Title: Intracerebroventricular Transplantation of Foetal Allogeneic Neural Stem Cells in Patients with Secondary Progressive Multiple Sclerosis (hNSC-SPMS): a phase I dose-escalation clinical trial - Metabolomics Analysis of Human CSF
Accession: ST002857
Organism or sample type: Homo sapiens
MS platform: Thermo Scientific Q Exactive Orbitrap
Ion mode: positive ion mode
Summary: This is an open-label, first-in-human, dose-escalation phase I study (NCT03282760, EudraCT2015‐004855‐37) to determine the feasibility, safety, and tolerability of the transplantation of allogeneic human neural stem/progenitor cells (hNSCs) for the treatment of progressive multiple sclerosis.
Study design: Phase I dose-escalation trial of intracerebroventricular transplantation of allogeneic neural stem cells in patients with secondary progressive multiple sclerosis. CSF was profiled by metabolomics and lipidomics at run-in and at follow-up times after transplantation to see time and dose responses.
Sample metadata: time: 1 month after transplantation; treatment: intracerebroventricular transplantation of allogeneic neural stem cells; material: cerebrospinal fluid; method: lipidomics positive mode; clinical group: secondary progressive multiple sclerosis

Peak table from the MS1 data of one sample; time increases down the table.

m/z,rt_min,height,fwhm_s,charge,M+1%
452.3948,3.72,1.7e4,18,-,-
245.1858,3.72,1.5e4,9,-,-
169.1700,3.74,2.7e5,89,-,-
530.9819,3.74,8.3e4,59,-,-
464.9526,3.74,6.4e4,53,-,-
382.9494,3.74,2.8e4,85,-,-
526.2819,3.74,2.7e4,73,-,-
261.1485,3.74,2.7e4,98,-,-
379.1304,3.74,2.0e4,33,-,-
220.1696,3.74,1.8e4,66,-,-
288.2533,3.74,1.7e4,27,-,-
240.2323,3.74,1.4e4,21,-,-
526.3165,3.77,2.1e5,86,-,-
937.8608,3.77,8.9e4,20,-,-
300.9464,3.77,8.0e4,53,-,-
972.8988,3.77,7.4e4,16,1,70
562.9296,3.77,3.3e4,60,-,-
131.1625,3.77,1.6e4,29,-,-
694.9875,3.79,2.9e4,38,-,-
457.1990,3.79,2.1e4,27,-,-
357.1400,3.79,1.8e4,33,-,-
498.2486,3.79,1.7e4,27,-,-
792.9646,3.79,1.5e4,10,-,-
359.1194,3.79,1.4e4,18,-,-
414.1853,3.81,1.8e4,33,-,-
430.2436,3.81,1.7e4,12,-,-
283.0305,3.81,1.5e4,23,-,-
574.3164,3.83,7.1e4,79,-,-
938.8637,3.83,6.7e4,20,1,51
394.1797,3.83,4.6e4,82,-,-
359.1856,3.83,1.8e4,36,-,-
437.2273,3.83,1.6e4,23,-,-
546.4001,3.83,1.4e4,8,-,-
378.2179,3.85,7.8e4,83,-,-
1116.9958,3.85,2.5e4,13,1,93
523.1884,3.85,1.9e4,26,-,-
421.2498,3.85,1.7e4,26,-,-
412.1884,3.88,5.0e4,57,-,-
344.3524,3.88,1.9e4,26,-,-
181.1700,3.88,1.4e4,22,-,-
316.3211,3.90,4.6e4,43,-,-
144.1020,3.90,2.0e4,69,-,-
297.2902,3.92,1.5e4,22,-,-
136.1121,3.92,1.3e4,9,-,-
721.4133,3.94,1.9e4,66,-,-
225.2090,3.94,1.1e4,14,-,-
420.2462,3.96,1.1e5,89,-,-
1285.1844,3.96,1.5e4,13,1,95
419.2069,3.98,2.2e4,63,-,-
258.2703,3.98,1.8e4,38,-,-
439.1883,3.98,1.6e4,13,-,-
413.1919,3.98,1.5e4,30,-,-
188.1281,4.03,1.2e4,8,-,-
432.2467,4.05,2.6e4,70,-,-
144.1383,4.05,1.7e4,21,-,-
497.1536,4.07,1.2e4,8,-,-
486.2757,4.09,4.8e4,85,-,-
340.3485,4.09,4.4e4,99,-,-
454.2362,4.09,1.5e4,38,-,-
604.3267,4.09,1.3e4,9,-,-
762.4570,4.11,1.9e4,30,-,-
299.1642,4.14,6.0e4,85,-,-
468.2651,4.14,2.6e4,69,-,-
227.0832,4.14,2.6e4,73,-,-
367.3766,4.14,1.6e4,31,-,-
614.4838,4.14,1.4e4,21,-,-
461.2898,4.16,1.3e5,89,1,32
399.1655,4.16,1.3e4,9,-,-
660.3529,4.18,6.0e4,76,1,41
467.2433,4.18,2.5e4,73,-,-
679.3670,4.18,1.8e4,27,-,-
452.3946,4.18,1.6e4,16,-,-
383.2217,4.20,2.7e4,77,-,-
344.1039,4.20,1.7e4,27,-,-
478.1918,4.20,1.5e4,23,-,-
169.1336,4.20,1.5e4,25,-,-
303.0524,4.20,1.3e4,5,-,-
205.0038,4.22,4.0e4,82,-,-
286.3017,4.22,2.0e4,22,-,-
431.0683,4.22,1.6e4,8,-,-
431.2430,4.24,1.2e5,86,-,-
160.0455,4.24,3.8e4,51,-,-
221.0445,4.24,1.6e4,10,-,-
136.0838,4.24,1.6e4,23,-,-
203.0766,4.24,1.4e4,12,-,-
251.1642,4.27,2.7e5,99,1,18
378.1995,4.27,8.0e4,86,-,-
341.1748,4.27,7.5e4,82,-,-
525.1890,4.27,3.0e4,69,-,-
442.1784,4.27,2.2e4,43,-,-
552.2083,4.27,2.1e4,65,-,-
435.1422,4.29,1.0e5,53,1,32
419.2264,4.29,4.4e4,87,-,-
238.1054,4.29,2.6e4,49,-,-
570.4577,4.29,2.3e4,86,-,-
401.1959,4.29,1.7e4,20,-,-
203.0932,4.31,4.0e4,40,-,-
176.0231,4.31,2.1e4,20,-,-
206.0624,4.31,1.5e4,14,-,-
720.4100,4.33,3.9e4,74,-,-
420.2647,4.33,3.0e4,79,-,-
201.0720,4.33,2.9e4,77,-,-
538.3165,4.33,2.7e4,73,-,-
239.1008,4.33,2.7e4,42,-,-
397.1419,4.33,2.5e4,73,-,-
160.1333,4.33,2.0e4,51,-,-
671.2438,4.33,1.6e4,22,-,-
245.1859,4.35,1.6e4,38,-,-
229.0015,4.35,1.6e4,9,-,-
372.3192,4.35,1.6e4,39,-,-
438.1416,4.35,1.5e4,9,-,-
441.1757,4.37,6.1e4,48,-,-
225.1962,4.37,5.4e4,113,-,-
502.2356,4.37,3.8e4,85,-,-
156.1578,4.37,3.3e4,87,-,-
205.0671,4.37,2.6e4,47,-,-
218.0101,4.37,2.1e4,38,-,-
452.3948,4.37,1.8e4,7,-,-
399.1653,4.37,1.8e4,8,-,-
610.1841,4.37,1.8e4,35,-,-
762.4571,4.37,1.8e4,25,-,-
399.3466,4.37,1.7e4,21,-,-
721.5061,4.37,1.6e4,9,-,-
210.1205,4.40,2.1e5,90,-,-
642.3425,4.40,6.9e4,86,-,-
444.1504,4.40,2.6e4,48,-,-
316.9204,4.40,2.2e4,25,-,-
184.0568,4.40,2.1e4,43,-,-
480.9265,4.40,2.1e4,29,-,-
221.1347,4.40,2.0e4,31,-,-
187.0564,4.40,1.7e4,12,-,-
319.0173,4.40,1.5e4,14,-,-
222.0649,4.40,1.5e4,12,-,-
170.1652,4.42,2.6e4,86,-,-
493.2586,4.42,2.6e4,78,-,-
387.1803,4.42,2.2e4,68,-,-
479.1856,4.42,2.0e4,48,-,-
710.9616,4.42,1.9e4,23,-,-
614.4836,4.42,1.8e4,16,-,-
224.0978,4.42,1.6e4,21,-,-
347.0962,4.42,1.5e4,34,-,-
262.1500,4.44,2.8e5,53,-,-
342.1781,4.44,2.2e4,65,-,-
183.1129,4.44,1.7e4,40,-,-
478.2807,4.46,6.1e4,86,-,-
264.1475,4.46,5.6e4,46,-,-
437.2373,4.46,4.5e4,70,-,-
204.1164,4.46,3.1e4,30,-,-
198.1853,4.46,2.5e4,77,-,-
220.1395,4.46,2.4e4,40,-,-
460.1279,4.46,2.2e4,40,-,-
342.3368,4.46,1.8e4,17,-,-
546.4002,4.46,1.7e4,12,-,-
205.1171,4.46,1.4e4,16,-,-
417.1311,4.48,2.3e4,47,-,-
457.1990,4.48,2.0e4,22,-,-
210.1016,4.48,1.7e4,52,-,-
679.0129,4.48,1.6e4,17,-,-
480.3228,4.50,3.6e4,83,-,-
520.1854,4.50,2.1e4,47,-,-
462.1609,4.53,1.0e5,55,-,-
271.0506,4.53,5.9e4,74,-,-
430.2589,4.53,4.2e4,89,-,-
413.2323,4.53,3.5e4,89,-,-
401.2321,4.53,3.1e4,77,-,-
454.2358,4.53,1.7e4,13,-,-
418.2224,4.55,1.7e5,89,-,-
437.1387,4.55,4.5e4,52,-,-
477.1890,4.55,4.4e4,68,-,-
290.2690,4.55,4.3e4,104,-,-
288.0660,4.55,2.2e4,42,-,-
549.2349,4.55,2.1e4,43,-,-
517.2111,4.55,2.0e4,46,-,-
237.0409,4.55,1.8e4,31,-,-
794.4465,4.55,1.7e4,57,-,-
528.3229,4.55,1.5e4,12,-,-
436.2336,4.57,1.6e5,85,-,-
141.1387,4.57,1.1e5,94,-,-
220.1030,4.57,6.6e4,100,-,-
209.2013,4.57,5.1e4,144,-,-
170.1540,4.57,4.0e4,96,-,-
212.0373,4.57,3.4e4,36,-,-
643.3462,4.57,3.1e4,85,-,-
468.3898,4.57,2.5e4,128,-,-
302.3053,4.57,2.1e4,73,-,-
284.1858,4.57,2.0e4,70,-,-
452.3947,4.57,1.9e4,8,-,-
279.2319,4.57,1.6e4,13,-,-
274.2741,4.59,6.7e4,116,-,-
504.2079,4.59,4.9e4,68,-,-
501.2332,4.59,4.4e4,46,-,-
161.0960,4.59,3.1e4,91,-,-
265.1244,4.59,2.3e4,43,-,-
496.4208,4.59,2.2e4,73,-,-
379.1306,4.59,2.0e4,23,-,-
297.2425,4.59,1.6e4,17,-,-
173.0962,4.61,4.2e4,90,-,-
181.1700,4.61,1.7e4,12,-,-
142.1228,4.61,1.7e4,10,-,-
167.1544,4.63,8.5e4,164,-,-
257.1683,4.63,3.1e4,126,-,-
450.2489,4.63,2.8e4,76,-,-
449.2732,4.63,2.8e4,72,-,-
288.2532,4.63,1.7e4,27,-,-
130.1592,4.66,1.4e5,100,-,-
263.1520,4.66,4.5e4,47,-,-
193.0066,4.66,3.9e4,38,-,-
575.3199,4.66,2.6e4,73,-,-
244.1908,4.66,2.4e4,76,-,-
155.1543,4.68,3.2e5,91,-,-
247.0507,4.68,2.3e5,73,-,-
479.3199,4.68,1.9e5,87,-,-
467.2623,4.68,1.3e5,86,-,-
135.0805,4.68,1.2e5,93,-,-
527.3199,4.68,7.7e4,87,-,-
228.0196,4.68,5.1e4,78,-,-
204.0198,4.68,4.8e4,77,-,-
438.2757,4.68,4.6e4,79,-,-
678.3636,4.68,4.2e4,82,-,-
184.1697,4.68,4.1e4,98,-,-
490.3163,4.68,4.0e4,86,-,-
702.3996,4.68,3.6e4,76,-,-
170.1733,4.68,3.6e4,89,-,-
734.3894,4.68,2.6e4,66,-,-
158.1540,4.68,2.3e4,73,-,-
512.4158,4.68,2.2e4,66,-,-
519.3434,4.68,1.9e4,48,-,-
440.3584,4.68,1.6e4,8,-,-
290.0816,4.70,1.0e5,51,-,-
448.2694,4.70,9.7e4,81,-,-
360.2077,4.70,6.0e4,89,-,-
463.1629,4.70,3.8e4,57,-,-
248.0506,4.70,2.5e4,66,-,-
248.0348,4.70,2.5e4,68,-,-
470.0905,4.70,1.7e4,14,-,-
451.1195,4.72,3.3e4,40,-,-
459.1864,4.74,1.5e5,48,1,39
475.1643,4.74,8.6e4,30,-,-
478.1384,4.74,6.4e4,39,-,-
256.1843,4.74,5.1e4,31,-,-
278.1276,4.74,4.9e4,43,-,-
259.0966,4.74,2.7e4,43,-,-
721.5068,4.74,2.0e4,10,-,-
343.2954,4.74,2.0e4,17,-,-
218.1066,4.77,2.1e5,7,-,-
177.0436,4.77,2.1e5,7,-,-
221.1235,4.77,2.1e5,47,1,10
260.1536,4.77,1.8e5,7,-,-
235.1219,4.77,1.6e5,8,-,-
175.0644,4.77,1.6e5,7,-,-
218.0701,4.77,1.6e5,39,-,-
301.0448,4.77,1.5e5,5,-,-
237.1375,4.77,1.5e5,7,-,-
342.0714,4.77,1.4e5,5,-,-
326.0938,4.77,1.3e5,5,-,-
217.1114,4.77,1.3e5,5,-,-
319.0553,4.77,1.2e5,5,-,-
279.1845,4.77,1.2e5,8,-,-
146.1540,4.77,1.1e5,43,-,-
177.0800,4.77,1.1e5,7,-,-
277.1689,4.77,1.0e5,7,-,-
303.0778,4.77,9.9e4,5,-,-
247.1140,4.77,8.6e4,36,-,-
249.2538,4.77,8.4e4,18,-,-
216.0910,4.77,8.3e4,7,-,-
345.0994,4.77,7.5e4,40,-,-
237.1011,4.77,7.3e4,9,-,-
204.0902,4.77,7.1e4,47,-,-
258.1380,4.77,6.7e4,5,-,-
241.1227,4.77,6.7e4,5,-,-
201.1086,4.77,5.5e4,5,-,-
198.0804,4.77,5.4e4,5,-,-
199.0756,4.77,5.4e4,7,-,-
496.3403,4.77,5.1e4,5,-,-
266.1449,4.77,5.0e4,38,-,-
239.1261,4.77,4.7e4,9,-,-
364.0766,4.77,4.4e4,4,-,-
321.0802,4.77,4.3e4,4,-,-
348.0989,4.77,4.2e4,5,-,-
282.1226,4.77,4.1e4,12,-,-
236.0726,4.77,4.1e4,7,-,-
217.0750,4.77,4.0e4,8,-,-
230.2479,4.77,3.6e4,146,-,-
222.0650,4.77,3.4e4,7,-,-
206.0875,4.77,3.1e4,5,-,-
181.0286,4.79,2.6e5,7,-,-
178.0501,4.79,2.3e5,7,-,-
263.1343,4.79,2.0e5,7,-,-
225.1085,4.79,2.0e5,7,-,-
165.0511,4.79,1.9e5,5,-,-
185.0827,4.79,1.8e5,5,-,-
140.9859,4.79,1.7e5,8,-,-
241.0861,4.79,1.7e5,7,-,-
159.0329,4.79,1.5e5,7,-,-
161.0660,4.79,1.4e5,7,-,-
140.0020,4.79,1.4e5,7,-,-
158.0490,4.79,1.1e5,7,-,-
241.0362,4.79,1.1e5,5,-,-
305.1100,4.79,1.1e5,4,-,-
180.0455,4.79,1.0e5,7,-,-
379.0752,4.79,1.0e5,5,-,-
319.0175,4.79,9.4e4,5,-,-
160.0169,4.79,9.2e4,7,-,-
143.0552,4.79,9.0e4,7,-,-
360.0441,4.79,8.9e4,5,-,-
279.1119,4.79,8.6e4,7,-,-
216.0532,4.79,8.5e4,7,-,-
261.1551,4.79,8.5e4,8,-,-
201.0974,4.79,8.4e4,7,-,-
260.0809,4.79,8.0e4,7,-,-
158.9726,4.79,7.9e4,7,-,-
361.0415,4.79,7.0e4,5,-,-
176.9832,4.79,6.7e4,8,-,-
238.0612,4.79,6.5e4,7,-,-
235.2381,4.79,6.4e4,10,-,-
237.0637,4.79,6.1e4,7,-,-
221.1600,4.79,5.8e4,5,-,-
380.0728,4.79,5.8e4,5,-,-
202.1290,4.79,5.7e4,5,-,-
179.0479,4.79,5.6e4,8,-,-
142.0350,4.79,4.7e4,10,-,-
172.9758,4.79,4.0e4,7,-,-
217.0119,4.79,3.8e4,20,-,-
179.0766,4.79,3.5e4,10,-,-
524.3717,4.79,3.2e4,5,-,-
241.0263,4.79,2.9e4,5,-,-
284.3313,4.79,2.6e4,7,-,-
228.0827,4.79,2.6e4,33,-,-
236.0426,4.79,2.3e4,40,-,-
370.2468,4.79,2.2e4,7,-,-
141.9835,4.81,3.1e5,7,-,-
183.0101,4.81,2.0e5,7,-,-
158.0114,4.81,2.0e5,7,-,-
197.0222,4.81,2.0e5,7,-,-
161.0145,4.81,1.8e5,7,-,-
140.9958,4.81,1.5e5,7,-,-
155.9955,4.81,1.3e5,7,-,-
182.0224,4.81,1.3e5,7,-,-
175.9854,4.81,1.3e5,7,-,-
157.9747,4.81,1.1e5,7,-,-
175.0014,4.81,1.1e5,5,-,-
160.0067,4.81,7.5e4,7,-,-
216.0280,4.81,6.7e4,7,-,-
257.9330,4.81,6.1e4,4,-,-
204.9940,4.81,5.7e4,5,-,-
157.9910,4.81,5.7e4,5,-,-
142.9913,4.81,5.4e4,5,-,-
261.1810,4.81,5.3e4,5,-,-
240.0279,4.81,4.8e4,8,-,-
176.9968,4.81,4.8e4,5,-,-
143.9810,4.81,4.7e4,5,-,-
177.9809,4.81,4.6e4,5,-,-
239.9778,4.81,4.5e4,5,-,-
159.9701,4.81,4.2e4,5,-,-
247.1667,4.83,1.4e5,10,-,-
280.9543,4.83,5.0e4,7,-,-
146.1653,4.83,4.8e4,7,-,-
154.1204,4.85,4.2e4,10,-,-
140.1046,4.85,3.7e4,7,-,-
233.1494,4.87,2.1e4,5,-,-
278.1792,4.90,2.0e4,5,-,-
